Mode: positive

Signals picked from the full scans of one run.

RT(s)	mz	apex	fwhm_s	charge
208	102.038	5.1e0	5	-
208	112.022	2.0e1	6	-
208	145.955	5.1e0	5	-
209	130.971	7.4e1	13	-
211	158.001	2.8e1	5	-
211	377.171	6.1e0	4	-
212	101.040	6.1e0	4	-
213	156.987	1.1e1	5	-
213	119.058	6.3e0	5	-
213	139.989	1.0e1	4	-
214	128.950	1.9e1	4	-
216	110.030	1.5e1	4	-
217	608.616	7.2e1	4	-
217	597.152	3.4e1	4	-
217	139.036	1.6e1	3	-
218	143.041	8.1e0	6	-
219	111.022	6.0e1	30	-
220	141.962	5.3e1	12	-
220	171.991	1.4e1	5	-
221	158.007	3.2e1	3	-
221	102.012	8.2e0	5	-
222	113.969	3.5e1	4	-
223	773.206	2.4e1	5	-
223	243.035	1.7e1	2	-
223	186.965	5.5e1	3	-
223	112.018	2.6e1	8	-
223	111.521	7.1e0	7	-
225	111.022	6.8e1	12	-
226	130.971	8.1e1	10	-
226	111.986	1.4e1	5	-
226	114.970	9.1e0	3	-
227	159.966	1.2e1	6	-
227	159.972	1.5e1	5	-
227	171.983	9.1e0	5	-
228	407.157	2.0e1	5	-
229	579.143	8.4e1	6	-
229	145.939	1.2e1	5	-
230	128.954	2.5e1	5	-
230	113.966	2.9e1	8	-
231	186.957	4.1e1	4	-
231	142.967	7.1e0	6	-
231	338.539	5.3e1	4	-
231	675.060	2.1e1	5	-
232	1163.319	5.0e1	3	-
232	609.591	2.6e1	6	-
232	141.958	3.8e1	3	-
232	676.106	1.9e1	5	-
233	1130.287	2.8e1	3	-
234	101.050	9.1e0	6	-
237	129.034	9.2e0	4	-
240	141.959	4.0e1	4	-
240	338.067	1.1e1	5	-
241	171.987	1.9e1	5	-
241	114.972	1.2e1	5	-
242	130.969	6.9e1	14	-
243	437.235	2.7e1	3	-
243	128.955	2.5e1	4	-
245	581.131	2.9e1	4	-
246	843.100	9.1e0	3	-
247	112.018	2.6e1	7	-
248	110.022	1.3e1	4	-
249	130.970	6.7e1	5	-
250	664.085	6.3e1	4	-
250	592.598	5.6e1	3	-
250	130.003	5.4e0	3	-
251	310.031	2.2e1	4	-
251	156.976	1.6e1	7	-
252	110.020	2.7e1	5	-
252	139.028	1.5e1	5	-
252	112.027	1.2e1	3	-
253	111.023	6.9e1	18	-
253	113.970	3.4e1	3	-
255	111.020	5.8e1	7	-
256	112.016	2.4e1	9	-
256	171.995	1.7e1	7	-
257	128.955	2.2e1	3	-
257	449.110	5.2e1	6	-
258	691.106	1.1e1	3	-
260	171.985	1.7e1	7	-
260	157.033	7.1e0	6	-
261	111.980	1.3e1	4	-
261	101.038	8.1e0	4	-
262	130.969	7.3e1	11	-
263	165.068	5.1e0	4	-
264	113.970	2.5e1	2	-
265	785.209	2.5e1	3	-
265	171.991	1.6e1	4	-
265	628.511	6.4e1	3	-
265	112.023	1.7e1	4	-
266	840.124	5.1e1	4	-
266	545.207	4.5e1	4	-
267	141.965	4.6e1	4	-
268	114.979	8.3e0	8	-
269	186.964	5.0e1	5	-
269	100.506	1.1e1	3	-
269	128.955	3.2e1	8	-
269	110.021	2.8e1	9	-
269	157.039	8.1e0	4	-
270	111.513	6.6e0	4	-
270	772.183	1.3e1	4	-
270	127.038	7.2e0	3	-
272	653.151	4.5e1	4	-
273	102.020	1.4e1	4	-
274	111.521	1.3e1	11	-
275	117.935	8.1e0	3	-
275	100.519	4.1e0	4	-
275	113.964	4.3e1	5	-
275	593.166	2.8e1	4	-
276	110.525	4.1e0	3	-
277	112.017	2.7e1	5	-
277	111.976	1.2e1	5	-
278	112.524	5.1e0	7	-
279	149.953	9.4e0	4	-
279	669.124	2.8e1	4	-
280	311.120	5.0e1	5	-
280	101.038	7.7e0	9	-
281	147.049	5.8e1	4	-
281	788.231	4.3e1	5	-
283	115.977	8.2e0	4	-
284	171.147	5.1e0	4	-
284	450.102	5.8e1	5	1
284	112.019	3.3e1	4	-
284	143.953	1.2e1	4	-
284	303.885	8.1e0	5	-
285	156.969	1.7e1	4	-
286	130.969	8.5e1	16	-
286	158.008	3.1e1	5	-
286	110.020	2.5e1	7	-
286	114.971	1.2e1	9	-
287	186.960	7.0e1	5	-
287	111.980	9.8e0	10	-
287	113.970	4.3e1	4	-
287	110.521	4.1e0	3	-
288	102.027	9.0e0	3	-
290	113.011	5.2e0	4	-
291	142.960	1.0e1	7	-
292	799.171	4.7e1	4	-
292	1594.246	6.6e1	4	1
292	128.953	2.7e1	4	-
292	415.057	2.0e1	4	-
293	141.964	5.2e1	4	-
293	800.163	3.4e1	6	-
293	596.140	1.7e1	4	-
293	819.202	1.5e1	4	-
294	182.983	2.0e1	6	-
294	677.182	3.7e1	3	-
295	607.152	9.1e0	5	-
295	171.990	2.4e1	3	-
297	182.193	4.5e1	3	-
297	154.992	2.4e1	6	-
298	186.959	7.4e1	6	-
298	111.516	1.2e1	7	-
299	199.975	6.1e0	3	-
299	102.026	1.7e1	4	-
301	112.018	3.7e1	19	-
301	172.000	2.6e1	3	-
302	641.216	5.6e1	3	-
303	110.016	2.4e1	4	-
303	129.038	9.1e0	4	-
303	131.966	8.1e0	6	-
303	111.975	7.1e0	4	-
304	102.019	1.6e1	7	-
304	110.022	3.0e1	6	-
304	128.950	2.5e1	3	-
304	589.162	1.9e1	5	-
305	156.971	2.0e1	5	-
305	559.176	7.1e0	5	-
305	102.085	6.4e0	6	-
307	130.966	7.9e1	5	-
307	186.964	7.6e1	5	-
307	199.985	9.1e0	5	-
309	100.506	1.2e1	3	-
309	303.884	7.8e0	4	-
310	773.205	6.1e1	4	-
310	141.951	2.2e1	3	-
312	607.166	1.8e1	4	-
312	102.024	1.8e1	5	-
312	114.964	6.1e0	6	-
313	111.518	8.1e0	7	-
314	100.511	1.4e1	3	-
315	110.019	2.9e1	10	-
315	143.964	1.2e1	4	-
317	801.246	1.1e1	4	-
317	111.529	7.1e0	5	-
319	631.108	3.7e1	3	-
319	182.980	3.0e1	3	-
320	830.238	8.1e0	4	-
321	805.220	8.1e0	3	-
321	117.929	5.1e0	5	-
323	836.331	5.1e0	4	-
324	185.119	2.6e1	4	-
324	303.875	1.4e1	3	-
324	241.883	1.1e1	3	-
325	169.982	2.3e1	4	-
325	101.042	9.4e0	9	-
325	110.515	3.0e0	3	-
326	112.515	8.1e0	2	-
326	107.070	7.1e0	6	-
326	115.965	6.1e0	4	-
327	142.962	7.8e0	5	-
328	139.028	1.6e1	4	-
329	117.956	9.1e0	5	-
329	201.032	6.3e0	5	-
330	130.002	1.3e1	3	-
330	145.933	1.1e1	3	-
331	112.017	4.8e1	11	-
332	331.072	1.6e1	5	-
334	110.515	7.0e0	5	-
335	110.018	3.4e1	12	-
335	102.019	1.7e1	5	-
335	149.956	1.5e1	4	-
335	777.235	5.1e0	3	-
336	156.968	2.5e1	6	-
336	142.988	8.1e0	6	-
336	139.012	5.7e0	3	-
336	159.961	2.4e1	4	-
337	158.006	3.1e1	6	-
337	139.954	9.1e0	5	-
337	111.532	8.6e0	5	-
338	154.997	2.0e1	4	-
338	114.963	7.1e0	5	-
338	641.101	4.1e0	4	-
339	660.207	3.8e1	4	-
339	100.510	1.7e1	17	-
339	143.963	1.2e1	3	-
339	102.509	8.1e0	6	-
339	172.967	6.1e0	5	-
340	258.864	6.7e0	5	-
340	493.166	2.2e1	4	-
341	802.221	8.2e1	5	-
341	149.959	2.5e1	4	-
342	589.120	1.2e1	3	-
342	773.296	1.1e1	5	-
342	158.005	3.1e1	3	-
342	139.022	1.5e1	6	-
343	145.929	1.6e1	4	-
343	155.010	1.4e1	5	-
343	112.967	1.0e1	6	-
345	110.018	3.4e1	15	-
345	169.994	1.0e1	4	-
346	130.006	1.6e1	6	-
347	184.983	2.5e1	7	-
347	111.535	1.2e1	4	-
348	154.992	2.6e1	7	-
348	151.960	1.1e1	4	-
348	165.062	5.1e0	4	-
348	667.193	4.1e0	4	-
348	182.979	2.4e1	9	-
348	127.976	6.1e0	6	-
349	143.960	1.3e1	2	-
350	129.040	9.4e0	4	-
350	119.059	5.1e0	4	-
351	102.002	7.1e0	5	-
353	113.964	4.1e1	4	-
353	111.974	6.4e0	5	-
354	154.997	1.4e1	3	-
354	171.154	1.3e1	4	-
355	160.966	8.1e0	4	-
356	111.519	1.8e1	3	-
357	139.024	1.2e1	3	-
357	153.972	8.1e0	5	-
358	130.007	1.3e1	4	-
358	102.504	5.1e0	5	-
359	112.018	5.4e1	21	-
359	155.000	2.3e1	5	-
359	169.997	1.4e1	4	-
359	110.020	4.2e1	6	-
360	172.974	1.5e1	4	-
360	687.166	1.1e1	4	1
360	129.043	7.1e0	4	-
361	158.003	3.8e1	12	-
361	141.963	6.9e1	3	-
361	238.942	5.1e0	5	-
363	169.990	1.6e1	5	-
363	153.994	5.1e0	4	-
364	271.190	7.2e1	3	-
364	353.087	1.5e1	4	-
365	156.965	2.1e1	5	-
366	149.947	1.3e1	5	-
367	111.975	8.5e0	6	-
368	110.023	3.0e1	6	-
368	142.954	6.1e0	6	-
369	153.952	6.1e0	5	-
371	141.960	4.6e1	4	-
371	113.964	4.4e1	4	-
371	126.975	8.1e0	4	-
373	303.879	1.3e1	4	-
373	102.014	1.2e1	4	-
374	111.509	1.3e1	3	-
374	128.953	3.8e1	3	-
374	100.509	2.2e1	10	-
374	111.528	9.2e0	5	-
375	110.019	4.3e1	12	-
375	1461.568	1.2e1	4	-
375	557.177	1.0e1	4	-
376	433.252	2.1e1	4	-
377	143.956	1.6e1	6	-
377	139.016	1.4e1	4	-
377	159.963	2.7e1	4	-
377	113.015	9.4e0	5	-
378	130.017	1.0e1	4	-
378	113.964	3.8e1	4	-
378	171.997	2.9e1	4	-
379	112.019	4.7e1	12	-
379	154.991	2.2e1	4	-
379	149.951	1.9e1	6	-
379	129.038	9.1e0	4	-
381	184.987	2.7e1	4	-
382	111.524	1.5e1	6	-
382	111.521	1.6e1	6	-
382	112.519	9.1e0	4	-
383	117.941	6.1e0	4	-
383	145.925	7.1e0	5	-
384	236.937	1.7e1	3	-
385	110.512	5.1e0	3	-
385	801.234	7.5e1	3	-
385	115.973	1.4e1	4	-
386	182.983	3.7e1	8	-
387	154.983	2.9e1	7	-
389	111.978	1.3e1	8	-
389	749.195	5.1e0	6	-
390	112.012	4.6e1	6	-
390	140.944	5.5e0	4	-
391	102.035	1.5e1	2	-
392	115.962	5.1e0	3	-
392	275.904	1.0e1	4	-
393	128.952	4.1e1	4	-
393	201.009	2.2e1	5	-
393	101.045	9.1e0	6	-
394	130.006	1.0e1	4	-
394	102.100	7.1e0	3	-
394	200.004	9.7e0	6	-
395	113.019	1.4e1	4	-
395	100.510	2.7e1	7	-
395	160.961	6.1e0	3	-
395	801.278	5.1e0	4	-
395	141.012	4.1e0	4	-
396	172.979	1.6e1	3	-
396	185.980	5.1e0	7	-
397	125.973	7.1e0	3	-
397	117.930	8.0e0	4	-
398	170.984	7.1e0	4	-
398	115.966	8.9e0	3	-
398	148.975	4.4e0	4	-
399	236.943	1.6e1	4	-
400	159.971	2.5e1	3	-
401	141.965	7.2e1	2	-
401	112.509	7.1e0	4	-
401	110.531	4.1e0	3	-
401	142.960	1.7e1	5	-
402	149.957	2.1e1	9	-
402	111.528	1.1e1	4	-
402	140.999	7.1e0	5	-
402	102.513	5.1e0	3	-
402	119.054	7.3e0	3	-
403	200.998	1.7e1	4	-
404	156.970	2.8e1	8	-
404	139.983	1.0e1	5	-
404	102.040	7.1e0	6	-
405	128.957	5.5e1	6	-
405	110.016	4.5e1	3	-
405	143.963	1.6e1	3	-
405	112.521	1.1e1	6	-
405	129.061	7.7e0	5	-
406	145.937	1.6e1	11	-
406	147.969	1.1e1	4	-
406	111.980	1.5e1	5	-
406	153.966	8.8e0	6	-
407	275.871	7.1e0	5	-
407	101.036	4.1e0	3	-
408	159.970	2.2e1	4	-
408	182.981	3.4e1	3	-
409	110.021	4.5e1	18	-
409	169.970	1.2e1	4	-
410	201.001	1.6e1	5	-
410	139.996	9.9e0	4	-
410	141.959	6.4e1	5	-
410	112.018	5.9e1	6	-
410	149.944	1.4e1	4	-
411	117.934	7.2e0	5	-
411	413.302	6.1e0	4	-
411	130.011	1.5e1	4	-
411	100.507	1.5e1	4	-
411	111.515	8.2e0	5	-
411	137.957	5.1e0	4	-
413	172.000	3.1e1	4	-
413	112.520	1.0e1	6	-
415	141.955	4.9e1	5	-
416	112.016	6.9e1	5	-
416	126.969	8.1e0	4	-
416	100.016	6.1e0	7	-
417	139.029	1.2e1	5	-
417	109.024	5.1e0	3	-
417	155.978	4.1e0	4	-
417	113.966	5.0e1	29	-
417	210.910	5.1e0	6	-
419	171.997	3.5e1	3	-
419	112.953	1.4e1	3	-
419	1518.355	3.0e0	4	-
420	184.978	4.2e1	4	-
